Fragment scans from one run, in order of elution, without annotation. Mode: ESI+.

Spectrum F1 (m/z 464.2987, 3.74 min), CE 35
{89.0592, 100}, {133.0854, 43}, {143.9631, 34}, {150.1039, 33}, {175.8926, 31}, {177.1108, 32}, {195.1216, 55}, {327.6630, 31}, {447.4037, 63}

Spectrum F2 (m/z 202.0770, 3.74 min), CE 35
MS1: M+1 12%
{61.8646, 3}, {64.2471, 4}, {92.3054, 3}, {106.7695, 4}, {123.4321, 3}, {146.6169, 4}, {173.4550, 10}, {173.4642, 29}, {202.0773, 100}

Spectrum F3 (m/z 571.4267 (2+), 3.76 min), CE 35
{133.0853, 100}, {163.2041, 20}, {173.4636, 90}, {177.1115, 54}, {211.7571, 21}, {221.1374, 25}, {246.5615, 20}, {256.1541, 24}, {271.8817, 20}, {360.2269, 24}, {392.2241, 26}, {437.2753, 29}, {497.7802, 21}, {881.8643, 23}

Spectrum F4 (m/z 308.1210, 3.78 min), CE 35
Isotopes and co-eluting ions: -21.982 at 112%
{59.8917, 10}, {84.0979, 11}, {85.9354, 12}, {128.1628, 12}, {308.1205, 100}

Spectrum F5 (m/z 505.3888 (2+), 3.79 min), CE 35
{125.5230, 16}, {133.0853, 100}, {137.5860, 16}, {147.9033, 16}, {164.3315, 15}, {173.4567, 31}, {173.4639, 28}, {177.1114, 54}, {197.8239, 16}, {221.1371, 36}, {341.4791, 20}, {362.2220, 52}, {362.7223, 27}, {503.3066, 32}

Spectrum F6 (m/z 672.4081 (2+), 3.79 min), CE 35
{126.1603, 28}, {133.0851, 63}, {173.4641, 100}, {189.9510, 30}, {204.8956, 33}, {231.4566, 28}, {239.9918, 28}, {358.9119, 31}, {551.3183, 38}, {615.1691, 32}, {648.3239, 38}, {655.3810, 41}, {672.4150, 42}, {952.2888, 32}

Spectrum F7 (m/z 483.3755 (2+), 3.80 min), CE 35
{133.0852, 50}, {173.4563, 100}, {173.4658, 97}, {177.1115, 39}, {283.1749, 52}, {284.1777, 36}, {312.2591, 25}, {326.9159, 24}, {376.7148, 24}, {380.0929, 23}, {381.0746, 24}, {553.2784, 26}, {575.4080, 24}, {597.7793, 25}

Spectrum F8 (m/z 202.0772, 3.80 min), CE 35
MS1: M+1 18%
{62.0179, 3}, {86.0595, 4}, {88.8868, 3}, {114.9559, 3}, {152.0944, 3}, {152.1506, 3}, {189.2277, 3}, {202.0769, 100}

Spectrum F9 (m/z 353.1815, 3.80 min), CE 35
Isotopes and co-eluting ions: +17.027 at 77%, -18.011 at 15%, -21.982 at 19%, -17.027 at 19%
{98.0597, 76}, {197.1279, 100}, {225.1217, 70}, {246.9428, 37}, {327.8582, 47}, {353.1803, 48}

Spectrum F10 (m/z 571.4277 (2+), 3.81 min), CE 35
{117.0907, 14}, {133.0853, 100}, {150.4558, 12}, {173.4405, 12}, {173.4543, 38}, {173.4647, 91}, {177.1114, 41}, {190.9685, 13}, {221.1376, 22}, {239.8651, 13}, {386.3712, 17}, {429.2670, 15}, {563.4172, 19}, {1137.6581, 16}

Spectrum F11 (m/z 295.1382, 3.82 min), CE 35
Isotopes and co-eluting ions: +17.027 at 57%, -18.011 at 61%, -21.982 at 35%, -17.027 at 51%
{57.1320, 16}, {62.3537, 14}, {73.5661, 15}, {73.8576, 15}, {89.0280, 16}, {90.7922, 16}, {94.1350, 15}, {151.7925, 14}, {173.4546, 23}, {173.4636, 100}, {295.1373, 46}

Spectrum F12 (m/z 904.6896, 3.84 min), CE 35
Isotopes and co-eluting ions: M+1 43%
{120.9067, 42}, {133.0854, 59}, {136.0974, 42}, {150.1562, 52}, {163.1761, 48}, {177.1112, 100}, {205.1797, 57}, {229.1895, 53}, {275.9643, 59}, {295.0237, 57}, {304.8385, 57}, {415.8622, 55}, {583.7471, 64}, {641.6387, 56}

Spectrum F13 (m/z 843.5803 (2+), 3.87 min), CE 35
{147.3439, 56}, {147.3524, 67}, {147.3618, 94}, {147.3700, 60}, {173.4605, 100}, {177.1116, 58}, {221.1375, 73}, {299.6550, 51}, {378.4022, 51}, {401.0785, 50}, {626.3555, 56}, {1266.1700, 57}, {1414.4979, 53}, {1476.9615, 51}

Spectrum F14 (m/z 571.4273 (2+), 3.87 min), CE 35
{117.0906, 15}, {133.0853, 100}, {173.4550, 14}, {173.4623, 29}, {177.1113, 41}, {178.4238, 13}, {221.1375, 28}, {248.5953, 15}, {249.7527, 15}, {315.3301, 15}, {322.5672, 17}, {431.9421, 15}, {460.1808, 14}, {469.5235, 18}

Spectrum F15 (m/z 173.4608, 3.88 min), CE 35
{56.9994, 39}, {60.0553, 100}, {72.9016, 37}, {74.0211, 33}, {81.0107, 45}, {100.9066, 40}, {103.0296, 38}, {128.9813, 35}, {163.8681, 38}

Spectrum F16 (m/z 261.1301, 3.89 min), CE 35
{68.8985, 32}, {194.2211, 33}, {241.8526, 32}, {261.1301, 100}

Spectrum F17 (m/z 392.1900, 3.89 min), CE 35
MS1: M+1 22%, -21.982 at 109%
{71.0851, 2}, {93.9069, 2}, {111.1172, 2}, {208.1050, 3}, {225.8661, 2}, {243.2031, 2}, {319.1501, 2}, {347.1676, 6}, {353.1863, 2}, {374.1793, 6}, {376.6710, 2}, {392.1895, 100}

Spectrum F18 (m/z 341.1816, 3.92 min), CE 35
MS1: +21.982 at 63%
{72.0805, 75}, {102.0503, 70}, {129.1015, 100}, {135.0297, 76}

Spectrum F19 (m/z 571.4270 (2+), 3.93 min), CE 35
{133.0851, 100}, {147.3471, 19}, {147.3569, 27}, {147.3667, 25}, {147.3765, 16}, {173.4601, 35}, {177.1115, 58}, {221.1378, 29}, {239.1474, 15}, {260.1751, 17}, {442.8946, 16}, {574.2415, 15}, {652.6943, 16}, {1095.9779, 17}

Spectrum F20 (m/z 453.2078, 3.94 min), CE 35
{78.0409, 69}, {89.0593, 81}, {91.9299, 53}, {103.0948, 61}, {109.1358, 71}, {117.0360, 67}, {129.9957, 63}, {205.8218, 66}, {247.2617, 67}, {366.0330, 63}, {385.7703, 58}, {453.2073, 100}

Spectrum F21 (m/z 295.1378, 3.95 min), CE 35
{66.9106, 32}, {70.0647, 33}, {105.1325, 35}, {123.1116, 35}, {169.0801, 32}, {295.1368, 100}

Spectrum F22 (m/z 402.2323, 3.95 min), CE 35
{89.0593, 100}, {144.9707, 92}, {356.7856, 100}, {360.8175, 91}

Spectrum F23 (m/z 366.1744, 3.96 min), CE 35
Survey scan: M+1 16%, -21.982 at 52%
{79.0532, 3}, {82.9789, 2}, {234.2686, 3}, {250.1158, 3}, {348.1651, 4}, {366.1739, 100}

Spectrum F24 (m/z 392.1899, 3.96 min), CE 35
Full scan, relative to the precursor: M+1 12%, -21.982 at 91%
{89.0594, 7}, {93.9095, 4}, {111.1328, 4}, {173.0156, 4}, {224.1934, 3}, {298.2555, 4}, {347.1672, 4}, {351.1268, 5}, {392.1899, 100}

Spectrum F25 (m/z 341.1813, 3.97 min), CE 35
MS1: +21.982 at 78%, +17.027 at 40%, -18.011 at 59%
{70.0648, 58}, {72.0804, 61}, {129.0639, 31}, {129.1013, 100}, {133.8379, 30}, {183.0860, 28}, {195.0749, 42}, {238.1462, 29}, {275.7297, 27}

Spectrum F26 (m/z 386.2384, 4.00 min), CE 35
{64.9430, 61}, {83.0189, 58}, {87.0437, 76}, {122.1113, 62}, {128.8721, 57}, {243.8039, 62}, {325.3290, 100}, {366.3056, 64}

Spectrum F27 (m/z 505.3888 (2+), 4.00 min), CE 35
{120.0800, 17}, {133.0852, 100}, {147.3387, 19}, {147.3491, 32}, {147.3591, 30}, {173.4595, 36}, {177.1112, 53}, {178.1525, 19}, {199.1243, 23}, {329.6777, 17}, {362.2214, 38}, {547.3298, 23}, {570.2737, 20}, {625.1094, 19}

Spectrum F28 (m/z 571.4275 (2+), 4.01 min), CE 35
{133.0851, 100}, {138.8503, 18}, {143.9403, 18}, {146.6718, 20}, {159.5395, 19}, {173.4613, 39}, {177.1115, 40}, {210.4252, 23}, {213.0660, 21}, {268.9723, 22}, {285.7946, 24}, {428.7661, 28}, {764.1851, 22}, {876.4226, 23}

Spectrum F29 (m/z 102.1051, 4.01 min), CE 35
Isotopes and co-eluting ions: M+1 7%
{60.0553, 22}, {60.0804, 34}, {85.0755, 29}, {102.1020, 100}

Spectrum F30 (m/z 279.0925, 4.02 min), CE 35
{57.0111, 11}, {88.9262, 10}, {91.9844, 11}, {101.9740, 12}, {118.0789, 11}, {121.1225, 13}, {220.0586, 15}, {220.0690, 22}, {239.0629, 100}

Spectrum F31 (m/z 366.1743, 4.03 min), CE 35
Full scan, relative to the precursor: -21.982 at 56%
{78.5828, 10}, {101.3020, 11}, {110.8187, 8}, {128.4733, 10}, {173.4590, 20}, {264.6304, 11}, {366.1746, 100}

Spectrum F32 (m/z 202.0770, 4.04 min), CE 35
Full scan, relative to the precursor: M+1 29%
{117.8980, 3}, {167.0433, 3}, {200.0627, 4}, {202.0769, 100}

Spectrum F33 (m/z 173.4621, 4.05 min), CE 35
{58.4431, 9}, {77.4327, 7}, {85.8762, 9}, {123.1258, 8}, {143.6453, 8}, {173.4645, 100}

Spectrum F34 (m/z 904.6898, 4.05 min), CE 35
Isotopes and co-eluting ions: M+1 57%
{102.1020, 54}, {133.0851, 41}, {199.1234, 39}, {269.0056, 41}, {277.1085, 38}, {517.2882, 44}, {808.3968, 42}, {851.5818, 44}, {888.6683, 100}

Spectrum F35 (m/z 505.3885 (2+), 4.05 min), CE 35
{133.0851, 100}, {173.4561, 72}, {173.4666, 37}, {177.1114, 46}, {186.1889, 16}, {187.9417, 16}, {221.1377, 32}, {369.6331, 15}, {396.0136, 18}, {416.6414, 16}, {533.5703, 22}, {547.3282, 27}, {591.3584, 18}, {906.7520, 20}

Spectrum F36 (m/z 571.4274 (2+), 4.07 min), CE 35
{133.0852, 100}, {147.3488, 21}, {147.3586, 28}, {147.3692, 23}, {173.4617, 34}, {177.1112, 40}, {221.1372, 23}, {364.8068, 18}, {428.2600, 18}, {449.7924, 17}, {507.0792, 18}, {608.3857, 21}, {648.7223, 18}, {724.4420, 25}

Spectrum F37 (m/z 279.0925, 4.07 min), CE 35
{65.9347, 12}, {119.1507, 15}, {136.9137, 17}, {155.8812, 14}, {175.0737, 14}, {219.0562, 15}, {220.0596, 49}, {234.1857, 15}, {239.0627, 100}

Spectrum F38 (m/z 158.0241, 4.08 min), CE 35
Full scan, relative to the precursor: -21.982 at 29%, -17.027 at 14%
{70.0647, 35}, {94.0259, 100}, {105.9214, 33}

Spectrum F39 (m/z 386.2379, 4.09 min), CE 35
{66.0032, 72}, {85.9286, 71}, {87.0437, 95}, {103.9161, 100}, {179.0901, 81}, {181.9702, 72}, {226.1304, 82}

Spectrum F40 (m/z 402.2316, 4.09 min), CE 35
{121.8608, 89}, {158.1410, 82}, {173.9841, 87}, {206.1276, 92}, {253.1098, 83}, {274.1730, 85}, {279.2187, 89}, {283.2622, 99}, {324.8353, 100}

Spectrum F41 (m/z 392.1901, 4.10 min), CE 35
{64.9800, 21}, {89.0590, 21}, {120.0801, 31}, {128.0529, 19}, {136.1169, 20}, {140.0145, 20}, {151.0959, 23}, {157.8017, 23}, {167.1333, 21}, {268.8508, 22}, {286.9622, 20}, {392.1900, 100}

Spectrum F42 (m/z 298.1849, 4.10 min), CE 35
{66.9136, 63}, {80.9152, 58}, {87.0437, 100}, {118.9059, 61}, {157.0965, 66}, {243.8495, 63}

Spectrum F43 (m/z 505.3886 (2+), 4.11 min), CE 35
{133.0852, 100}, {153.5031, 13}, {173.4573, 31}, {177.1113, 33}, {221.1371, 27}, {289.0445, 16}, {339.4066, 14}, {362.2220, 28}, {460.6946, 13}, {564.3651, 16}, {591.3558, 16}, {635.3777, 13}, {782.1276, 12}, {1007.4393, 14}

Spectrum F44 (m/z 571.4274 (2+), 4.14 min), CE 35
{117.0905, 31}, {133.0853, 100}, {173.4595, 66}, {177.1114, 55}, {178.1147, 17}, {197.2308, 16}, {262.0580, 17}, {306.6212, 16}, {339.6347, 17}, {386.3696, 21}, {428.7622, 19}, {563.4151, 30}, {563.9149, 25}, {668.5909, 17}

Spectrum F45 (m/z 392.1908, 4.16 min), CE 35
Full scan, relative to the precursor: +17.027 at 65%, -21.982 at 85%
{74.0960, 14}, {75.9916, 18}, {84.0470, 14}, {106.9643, 14}, {120.0801, 18}, {149.0228, 28}, {208.1035, 14}, {392.1902, 100}

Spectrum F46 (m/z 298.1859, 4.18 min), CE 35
{87.0436, 100}, {99.1069, 38}, {166.0205, 32}, {186.9540, 30}

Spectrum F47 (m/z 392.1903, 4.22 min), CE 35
{95.0538, 16}, {107.1034, 15}, {111.9566, 15}, {133.9477, 16}, {186.8942, 18}, {194.0408, 16}, {197.0998, 15}, {200.7663, 17}, {250.1103, 15}, {326.8339, 17}, {331.0964, 17}, {392.1904, 100}

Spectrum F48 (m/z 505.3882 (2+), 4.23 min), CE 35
{133.0852, 48}, {169.0193, 10}, {173.4615, 100}, {177.1114, 31}, {189.3719, 10}, {221.1370, 18}, {256.2776, 9}, {295.8179, 9}, {404.3991, 11}, {448.7335, 11}, {528.2855, 11}, {547.3292, 18}, {635.3801, 11}, {671.1376, 10}

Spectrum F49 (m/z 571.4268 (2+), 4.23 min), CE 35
{133.0851, 100}, {147.3374, 22}, {147.3467, 27}, {147.3553, 28}, {147.3647, 42}, {147.3743, 24}, {173.4611, 40}, {177.1112, 44}, {221.1384, 23}, {221.6386, 18}, {221.7293, 20}, {341.3384, 26}, {390.4111, 21}, {998.2442, 27}

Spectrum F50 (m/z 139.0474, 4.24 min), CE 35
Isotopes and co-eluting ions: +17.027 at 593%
{55.0539, 48}, {83.0599, 89}, {93.0443, 63}, {121.0393, 100}, {123.0909, 68}

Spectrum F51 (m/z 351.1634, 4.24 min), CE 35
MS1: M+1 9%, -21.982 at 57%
{62.0839, 4}, {89.9922, 4}, {107.1177, 4}, {137.1792, 4}, {171.0642, 5}, {293.3405, 4}, {316.9060, 5}, {351.1632, 100}

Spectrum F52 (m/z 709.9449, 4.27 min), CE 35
{87.0441, 30}, {89.0599, 100}, {133.0863, 63}, {177.1120, 27}, {195.9640, 14}, {221.1393, 18}, {235.0863, 11}, {235.1015, 12}, {496.2720, 18}, {664.4585, 21}

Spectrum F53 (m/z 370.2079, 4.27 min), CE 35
{70.0648, 61}, {71.0852, 91}, {89.0591, 49}, {91.9341, 39}, {115.0861, 69}, {121.0642, 65}, {122.1312, 43}, {137.0602, 39}, {165.0902, 73}, {168.8412, 44}, {192.9949, 47}, {227.1267, 100}, {285.2937, 44}

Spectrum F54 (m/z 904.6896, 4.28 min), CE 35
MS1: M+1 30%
{99.1192, 48}, {131.8705, 81}, {133.0854, 96}, {177.1105, 87}, {216.1135, 84}, {299.9857, 87}, {377.0124, 94}, {575.4802, 100}, {802.8921, 100}, {878.7779, 97}

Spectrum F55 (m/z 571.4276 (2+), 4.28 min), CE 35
{133.0852, 100}, {134.0887, 10}, {173.4570, 18}, {173.4650, 23}, {177.1113, 51}, {180.8601, 10}, {187.3829, 10}, {221.1376, 23}, {265.1635, 13}, {273.6795, 12}, {273.7003, 11}, {273.7189, 13}, {311.3737, 12}, {840.8067, 16}

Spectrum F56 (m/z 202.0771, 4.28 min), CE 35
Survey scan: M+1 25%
{55.9829, 3}, {63.0489, 4}, {81.8713, 4}, {178.9599, 3}, {202.0768, 100}

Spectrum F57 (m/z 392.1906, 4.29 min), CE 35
{66.9018, 16}, {81.9521, 17}, {89.0592, 24}, {140.8938, 21}, {147.9756, 18}, {392.1903, 100}

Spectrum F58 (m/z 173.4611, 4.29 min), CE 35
{81.0563, 76}, {97.0668, 75}, {109.8872, 86}, {124.9751, 80}, {160.0503, 100}

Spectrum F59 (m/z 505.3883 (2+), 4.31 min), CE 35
{133.0853, 100}, {147.3393, 20}, {147.3602, 32}, {147.3787, 21}, {173.4582, 37}, {177.1113, 71}, {181.2769, 19}, {199.1246, 26}, {221.1376, 39}, {362.2208, 54}, {496.8766, 19}, {547.3287, 27}, {591.3548, 25}, {635.3871, 23}

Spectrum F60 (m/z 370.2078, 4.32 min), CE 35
{70.0648, 58}, {71.0853, 59}, {71.9383, 36}, {115.0861, 98}, {121.0642, 100}, {172.1068, 46}, {199.1062, 42}, {227.1271, 61}, {312.1396, 66}

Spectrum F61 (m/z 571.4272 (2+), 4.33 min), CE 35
{133.0853, 100}, {134.0888, 14}, {150.7393, 12}, {157.0874, 11}, {159.3770, 12}, {168.9781, 12}, {173.4594, 57}, {177.1112, 47}, {248.2095, 14}, {386.3712, 15}, {697.5951, 15}, {911.9056, 14}, {961.7330, 20}, {1034.0073, 14}

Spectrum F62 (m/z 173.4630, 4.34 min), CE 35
{56.1620, 15}, {57.4776, 19}, {62.1648, 19}, {63.4216, 19}, {65.0961, 17}, {77.6916, 16}, {97.3665, 17}, {97.4243, 16}, {99.8330, 16}, {111.7509, 16}, {114.7357, 18}, {168.0806, 16}, {173.4598, 100}

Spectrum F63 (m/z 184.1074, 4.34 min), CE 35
{55.0540, 58}, {56.0492, 66}, {74.0597, 100}, {95.0850, 97}, {121.8674, 52}, {169.1912, 53}, {184.1074, 93}

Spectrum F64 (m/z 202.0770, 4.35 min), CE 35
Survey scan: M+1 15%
{130.0430, 3}, {190.1151, 3}, {202.0769, 100}

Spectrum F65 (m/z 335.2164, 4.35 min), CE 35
{64.9365, 77}, {110.9360, 60}, {123.0799, 95}, {143.9455, 63}, {166.0858, 100}, {184.0961, 86}, {254.1368, 64}, {322.3819, 62}

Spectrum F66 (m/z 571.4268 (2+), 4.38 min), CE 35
{115.2579, 14}, {117.0904, 16}, {122.9362, 13}, {125.9600, 13}, {126.3205, 13}, {128.8115, 12}, {133.0852, 100}, {155.2879, 14}, {156.6054, 13}, {173.4624, 61}, {177.1115, 57}, {219.8917, 15}, {320.4791, 16}, {824.6380, 18}

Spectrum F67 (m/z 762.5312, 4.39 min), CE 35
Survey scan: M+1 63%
{100.0863, 100}

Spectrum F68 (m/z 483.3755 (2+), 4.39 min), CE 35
{100.0864, 100}, {133.0852, 73}, {147.3387, 30}, {147.3478, 37}, {147.3572, 58}, {147.3675, 38}, {173.4627, 64}, {177.1111, 31}, {239.0337, 30}, {363.6412, 30}, {400.6332, 31}, {479.0576, 30}, {838.0040, 35}, {965.0795, 33}

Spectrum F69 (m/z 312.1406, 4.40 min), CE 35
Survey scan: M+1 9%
{70.9292, 4}, {96.8748, 3}, {157.1010, 4}, {312.1408, 100}

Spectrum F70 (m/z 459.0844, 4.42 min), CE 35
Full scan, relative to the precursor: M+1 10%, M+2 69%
{81.9579, 5}, {93.0081, 5}, {100.0864, 100}, {115.1460, 5}, {118.8567, 5}, {143.0089, 5}, {162.0079, 58}, {162.9921, 8}, {167.7941, 4}, {205.1808, 4}, {211.2094, 5}, {269.9171, 5}, {279.0685, 29}, {280.3436, 4}

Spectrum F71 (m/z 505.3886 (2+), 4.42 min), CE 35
{133.0853, 100}, {142.7339, 16}, {159.4292, 17}, {173.4616, 28}, {177.1113, 55}, {196.4674, 14}, {221.1373, 31}, {244.0722, 15}, {246.3290, 14}, {277.5098, 15}, {278.0319, 14}, {362.2215, 33}, {503.3067, 28}, {838.6978, 18}

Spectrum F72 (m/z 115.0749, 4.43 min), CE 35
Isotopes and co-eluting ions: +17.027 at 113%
{55.0539, 74}, {55.0855, 9}, {70.0647, 100}, {73.0644, 46}, {115.0747, 10}

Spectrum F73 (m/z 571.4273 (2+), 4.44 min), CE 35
{117.0905, 12}, {133.0851, 100}, {134.0888, 17}, {173.4612, 29}, {177.1112, 38}, {189.7648, 11}, {221.1375, 25}, {262.2503, 13}, {281.6363, 12}, {341.3418, 15}, {371.2294, 12}, {428.7632, 16}, {456.7154, 13}, {883.8519, 14}

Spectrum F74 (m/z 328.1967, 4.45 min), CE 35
{70.0647, 87}, {92.0791, 53}, {98.9837, 100}, {122.0134, 43}, {133.1402, 54}, {279.8453, 49}, {281.2868, 55}, {300.8069, 55}, {321.1789, 48}, {326.1233, 49}

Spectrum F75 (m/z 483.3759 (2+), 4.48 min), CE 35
{133.0853, 53}, {159.3608, 17}, {173.4596, 100}, {177.1116, 37}, {209.9940, 18}, {240.0404, 18}, {283.1737, 17}, {309.1503, 18}, {340.2081, 30}, {348.7630, 17}, {648.1461, 17}, {788.7486, 18}, {891.8129, 19}, {956.1462, 21}

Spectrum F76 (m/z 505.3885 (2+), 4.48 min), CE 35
{102.0668, 14}, {133.0852, 66}, {173.4588, 100}, {177.1112, 48}, {199.1245, 17}, {221.1375, 15}, {243.1511, 19}, {335.3896, 15}, {362.2213, 18}, {459.2798, 17}, {472.1299, 14}, {503.3057, 17}, {604.2448, 14}, {773.9142, 16}

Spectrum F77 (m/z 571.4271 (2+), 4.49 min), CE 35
{133.0851, 82}, {134.0880, 9}, {146.2336, 9}, {173.4586, 100}, {173.4676, 16}, {177.1112, 41}, {177.8658, 10}, {183.4325, 10}, {199.1240, 12}, {221.1382, 16}, {231.4283, 10}, {249.8967, 13}, {253.6535, 10}, {338.4454, 11}

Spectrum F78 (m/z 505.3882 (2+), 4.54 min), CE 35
{133.0853, 100}, {173.4643, 24}, {177.1114, 53}, {192.5793, 20}, {221.1379, 49}, {255.3356, 21}, {362.2212, 41}, {494.9609, 19}, {503.3054, 27}, {547.3321, 21}, {549.5718, 19}, {594.3757, 21}, {598.5202, 20}, {927.6893, 22}

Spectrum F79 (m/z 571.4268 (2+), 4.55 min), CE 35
{117.0902, 14}, {133.0851, 100}, {134.0884, 17}, {173.4560, 72}, {173.4663, 58}, {177.1112, 36}, {221.1376, 15}, {243.2534, 13}, {255.9587, 14}, {283.1740, 16}, {554.9041, 18}, {563.4140, 20}, {637.5421, 16}, {641.2634, 17}

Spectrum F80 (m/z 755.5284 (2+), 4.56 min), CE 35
{133.0851, 100}, {147.3399, 44}, {147.3475, 36}, {147.3580, 65}, {147.3671, 66}, {173.4602, 94}, {177.1113, 46}, {251.7863, 39}, {362.7749, 37}, {492.9077, 38}, {619.5729, 35}, {660.8113, 41}, {725.6841, 36}, {1141.8269, 43}

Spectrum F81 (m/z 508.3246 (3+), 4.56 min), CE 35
{133.0852, 88}, {153.5977, 19}, {154.1061, 19}, {173.4612, 74}, {177.1111, 42}, {220.3058, 20}, {228.0388, 19}, {231.5143, 23}, {256.2855, 22}, {351.7864, 23}, {491.4290, 100}, {608.8381, 21}, {642.1281, 22}, {820.5219, 22}

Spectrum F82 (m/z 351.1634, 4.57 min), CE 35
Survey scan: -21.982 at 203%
{73.9501, 8}, {143.0969, 8}, {159.8771, 8}, {226.9094, 9}, {234.7421, 10}, {287.2561, 9}, {351.1632, 100}

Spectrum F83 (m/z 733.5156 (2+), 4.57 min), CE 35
{133.0851, 22}, {173.4550, 37}, {173.4643, 100}, {390.1751, 12}, {432.5318, 11}, {439.2028, 12}, {454.6085, 14}, {495.2648, 30}, {551.3272, 13}, {607.3874, 17}, {608.7092, 13}, {663.4493, 21}, {742.5947, 14}, {1377.3811, 13}

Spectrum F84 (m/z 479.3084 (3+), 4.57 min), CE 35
{128.0655, 7}, {129.3132, 7}, {133.0853, 28}, {146.6874, 9}, {152.0258, 7}, {170.1609, 10}, {173.4601, 100}, {177.1107, 11}, {189.9605, 8}, {425.3658, 11}, {495.1549, 12}, {549.3138, 11}, {581.8635, 10}, {805.3508, 13}

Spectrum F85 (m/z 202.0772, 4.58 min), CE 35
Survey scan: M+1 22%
{116.9778, 3}, {126.0590, 3}, {188.8228, 3}, {196.0299, 3}, {202.0768, 100}

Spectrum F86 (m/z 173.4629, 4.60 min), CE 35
{53.2489, 9}, {54.7112, 11}, {56.1537, 9}, {58.8417, 10}, {67.6948, 9}, {67.7954, 9}, {71.9824, 8}, {83.4743, 9}, {85.2300, 9}, {116.1938, 10}, {118.7978, 9}, {121.7064, 10}, {161.2369, 9}, {173.4604, 100}

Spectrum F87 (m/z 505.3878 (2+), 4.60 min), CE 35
{133.0851, 100}, {173.4596, 31}, {177.1113, 35}, {192.6415, 15}, {221.1373, 39}, {228.0302, 14}, {285.9831, 15}, {330.4657, 14}, {362.2215, 44}, {503.3027, 25}, {591.3616, 16}, {593.1246, 17}, {848.8315, 16}, {972.8862, 15}

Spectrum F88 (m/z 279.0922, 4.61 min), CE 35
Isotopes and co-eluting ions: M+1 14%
{56.3803, 59}, {77.2698, 48}, {119.7082, 51}, {173.4620, 100}, {174.0395, 59}, {236.1010, 59}

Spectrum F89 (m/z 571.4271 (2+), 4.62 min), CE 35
{117.0905, 15}, {133.0852, 85}, {173.4625, 100}, {177.1109, 32}, {209.9145, 11}, {221.1372, 13}, {221.6403, 15}, {229.6500, 11}, {244.9359, 10}, {249.7176, 10}, {309.2433, 12}, {381.0414, 13}, {428.7621, 12}, {821.9764, 12}

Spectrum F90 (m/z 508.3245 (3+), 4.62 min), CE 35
{133.0853, 75}, {147.3490, 26}, {147.3577, 42}, {147.3666, 28}, {173.4577, 33}, {173.4648, 23}, {177.1113, 72}, {295.1888, 26}, {491.4291, 100}, {540.5445, 24}, {732.2689, 26}, {1032.9316, 31}, {1308.4327, 23}, {1480.3080, 24}

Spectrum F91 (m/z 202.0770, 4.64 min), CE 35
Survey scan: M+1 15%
{53.9377, 3}, {56.0323, 3}, {56.0386, 3}, {56.9838, 3}, {79.8896, 3}, {98.9248, 3}, {112.0977, 3}, {114.9557, 4}, {147.9581, 4}, {151.1512, 3}, {153.0393, 3}, {185.8119, 3}, {190.0115, 3}, {202.0769, 100}

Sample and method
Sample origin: Homo sapiens
Mass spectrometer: Obitrap ID-X Tribrid
Method: HILIC, positive ESI, metabolomics
Decomposition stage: Skeletonised
Material: tibial bone
Clinical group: deceased body donor
Time: 834 days post-mortem
Title: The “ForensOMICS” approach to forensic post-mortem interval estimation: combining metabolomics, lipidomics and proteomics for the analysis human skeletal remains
